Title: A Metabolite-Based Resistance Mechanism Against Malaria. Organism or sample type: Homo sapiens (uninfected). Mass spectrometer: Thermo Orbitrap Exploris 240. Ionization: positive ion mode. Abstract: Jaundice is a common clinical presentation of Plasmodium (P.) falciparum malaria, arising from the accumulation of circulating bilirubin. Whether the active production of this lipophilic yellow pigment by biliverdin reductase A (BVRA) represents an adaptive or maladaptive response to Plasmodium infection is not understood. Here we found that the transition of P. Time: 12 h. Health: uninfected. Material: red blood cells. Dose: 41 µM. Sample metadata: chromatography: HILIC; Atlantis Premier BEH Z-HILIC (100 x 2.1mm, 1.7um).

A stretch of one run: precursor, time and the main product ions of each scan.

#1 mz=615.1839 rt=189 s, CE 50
strong (>30%): 496.151 497.163 556.173 615.183
medium (5-30%): 321.009 508.026

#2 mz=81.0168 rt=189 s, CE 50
strong (>30%): 81.017
medium (5-30%): 41.913 63.007 65.994

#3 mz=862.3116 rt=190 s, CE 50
strong (>30%): 498.151 557.164 616.175
medium (5-30%): 483.128 497.143
weak (<5%): 454.869 468.246 518.197

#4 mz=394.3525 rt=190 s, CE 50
strong (>30%): 52.992 103.134 134.096

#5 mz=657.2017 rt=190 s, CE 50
strong (>30%): 72.936 73.270 175.701 186.033 205.075 235.714

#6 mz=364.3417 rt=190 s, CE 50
strong (>30%): 55.269 59.369 94.661 177.069 179.740

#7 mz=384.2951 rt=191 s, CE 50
strong (>30%): 53.712 59.049 60.016 87.302 104.582 283.222

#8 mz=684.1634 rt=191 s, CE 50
strong (>30%): 73.047 87.967 191.842 371.711 417.359 505.556 521.141

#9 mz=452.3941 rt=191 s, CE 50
strong (>30%): 65.717 73.617 77.845 89.059 90.781 98.584 98.612 101.633 118.395 188.963 212.387 244.830

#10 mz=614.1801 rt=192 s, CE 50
strong (>30%): 495.148 496.154 555.166 614.181
medium (5-30%): 187.833 480.124 481.132 566.196

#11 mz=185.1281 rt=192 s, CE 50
strong (>30%): 59.073 79.886 116.972 117.980 135.822 151.852 185.129

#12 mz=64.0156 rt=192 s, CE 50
strong (>30%): 58.357

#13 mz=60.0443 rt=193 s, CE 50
strong (>30%): 43.018 60.044
weak (<5%): 42.034 44.049 45.057

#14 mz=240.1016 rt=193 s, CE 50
strong (>30%): 240.102
medium (5-30%): 58.059 101.106 212.107 235.173

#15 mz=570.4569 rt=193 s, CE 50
strong (>30%): 134.956 157.002 309.305 353.676 455.784

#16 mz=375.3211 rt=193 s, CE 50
strong (>30%): 77.168 101.165 111.039 284.156

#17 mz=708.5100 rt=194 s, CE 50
strong (>30%): 327.078 383.142 439.203 495.268 551.327 607.393
medium (5-30%): 85.982 368.024

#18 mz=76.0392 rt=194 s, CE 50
strong (>30%): 50.400 51.900 76.039

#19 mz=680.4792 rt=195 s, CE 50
strong (>30%): 319.854 401.350 426.472 655.065

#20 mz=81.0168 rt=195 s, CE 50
strong (>30%): 81.017
medium (5-30%): 46.817 55.674 64.180 65.076 65.993 68.827 69.465 72.620

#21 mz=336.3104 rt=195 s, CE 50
strong (>30%): 68.982 80.125 93.114 95.270

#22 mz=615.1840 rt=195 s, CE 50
strong (>30%): 496.155 497.154 556.171 615.183
medium (5-30%): 97.052 294.275 370.239

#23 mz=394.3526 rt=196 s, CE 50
strong (>30%): 59.960 68.085 89.060 108.988 189.818 225.101 252.945 341.157

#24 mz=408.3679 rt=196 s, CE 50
strong (>30%): 69.969 80.885 80.987 101.119 111.937 130.841 262.028

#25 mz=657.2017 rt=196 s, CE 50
strong (>30%): 131.140 249.936 263.742 387.382 449.659

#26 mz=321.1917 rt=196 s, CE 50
strong (>30%): 56.854 58.244 80.811 97.088 128.142 140.751 143.218

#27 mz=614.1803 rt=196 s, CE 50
strong (>30%): 495.146 496.155 555.167 614.181
medium (5-30%): 181.997 292.260 369.129 480.121 481.133

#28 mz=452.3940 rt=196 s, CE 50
strong (>30%): 51.790 89.060 106.656 309.198

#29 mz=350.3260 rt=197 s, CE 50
strong (>30%): 52.361 57.886 74.550 86.220 95.474 97.470 161.253 167.886 186.211 315.987

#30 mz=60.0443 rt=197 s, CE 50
strong (>30%): 43.018 60.044
weak (<5%): 42.034 44.049 45.057

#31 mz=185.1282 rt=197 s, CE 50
strong (>30%): 47.897 58.065 59.073 116.972 117.980 139.988 185.129
medium (5-30%): 76.999 165.193 178.830

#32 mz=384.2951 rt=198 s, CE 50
strong (>30%): 53.905 58.871 64.481 184.917 207.390 348.876

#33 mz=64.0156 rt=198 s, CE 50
strong (>30%): 57.154

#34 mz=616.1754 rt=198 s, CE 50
strong (>30%): 497.142 498.150 557.162 616.176
medium (5-30%): 482.117 483.126
weak (<5%): 454.090 467.093 468.102 469.112 470.116 471.127 481.110 484.136 495.130 496.135 542.143 543.151

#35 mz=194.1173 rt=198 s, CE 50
strong (>30%): 58.065 135.044 194.118
medium (5-30%): 159.800

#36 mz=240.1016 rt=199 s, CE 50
strong (>30%): 240.103
medium (5-30%): 50.013 63.927 76.886

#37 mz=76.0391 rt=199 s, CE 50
strong (>30%): 40.832 62.265 76.039

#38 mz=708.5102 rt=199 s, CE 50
strong (>30%): 327.079 383.140 439.205 495.266 551.329 607.386
medium (5-30%): 78.947

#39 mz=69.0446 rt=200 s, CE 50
strong (>30%): 69.045

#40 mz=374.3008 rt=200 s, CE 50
strong (>30%): 59.877 160.890 238.850

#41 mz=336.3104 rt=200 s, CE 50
strong (>30%): 59.828 115.402 134.943 239.783 333.464

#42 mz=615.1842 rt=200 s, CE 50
strong (>30%): 496.152 497.158 556.174 615.187
medium (5-30%): 137.921 230.983 293.059 313.055 406.888 444.026 482.120

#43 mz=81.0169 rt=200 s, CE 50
strong (>30%): 81.017
medium (5-30%): 55.614 65.994 68.235 74.074

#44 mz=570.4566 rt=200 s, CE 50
strong (>30%): 89.060 114.092 165.904 289.255 298.858 470.279

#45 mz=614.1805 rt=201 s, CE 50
strong (>30%): 495.145 496.155 555.169 614.179
medium (5-30%): 218.039 481.128 520.585 523.522

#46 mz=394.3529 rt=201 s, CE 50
strong (>30%): 75.687 81.617 394.349

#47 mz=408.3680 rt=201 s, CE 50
strong (>30%): 93.892 115.018 242.240 261.303

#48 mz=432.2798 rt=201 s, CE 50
strong (>30%): 61.574 62.252 63.140 63.814 74.417 79.569 80.585 120.712 235.851

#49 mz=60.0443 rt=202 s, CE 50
strong (>30%): 43.018 60.044
medium (5-30%): 44.049
weak (<5%): 42.034 45.057

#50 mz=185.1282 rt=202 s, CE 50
strong (>30%): 58.065 59.073 116.972 117.980 185.128
medium (5-30%): 51.940

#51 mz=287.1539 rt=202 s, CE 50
strong (>30%): 177.068 180.081
medium (5-30%): 97.005 131.057 135.021 181.089

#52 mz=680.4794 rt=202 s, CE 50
strong (>30%): 78.907 93.919 430.408 668.549

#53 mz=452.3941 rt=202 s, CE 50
strong (>30%): 80.077 89.060 141.987 249.727

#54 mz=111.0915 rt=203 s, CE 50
strong (>30%): 111.092
medium (5-30%): 70.065

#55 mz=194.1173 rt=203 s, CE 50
strong (>30%): 58.065 135.045 194.119
medium (5-30%): 131.989

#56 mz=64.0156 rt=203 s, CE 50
strong (>30%): 54.174 54.818

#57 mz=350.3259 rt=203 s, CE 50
strong (>30%): 57.283 58.176 64.321 111.214 137.441

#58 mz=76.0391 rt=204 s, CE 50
strong (>30%): 43.694 44.428 49.245 76.039

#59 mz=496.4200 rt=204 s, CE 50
strong (>30%): 121.739 131.651 150.831 176.216 228.422 276.227

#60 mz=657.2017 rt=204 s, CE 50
strong (>30%): 74.011 92.624 111.935 136.291 187.270 225.690 289.266 315.593

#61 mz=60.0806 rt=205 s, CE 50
strong (>30%): 43.018 60.081
medium (5-30%): 44.049 45.057
weak (<5%): 42.034

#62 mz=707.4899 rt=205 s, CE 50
strong (>30%): 327.078 383.142 439.202 495.264 551.327 607.385
medium (5-30%): 95.014 420.968

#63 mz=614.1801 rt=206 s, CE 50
strong (>30%): 495.146 496.154 555.167 614.182
medium (5-30%): 116.967 466.111 481.135
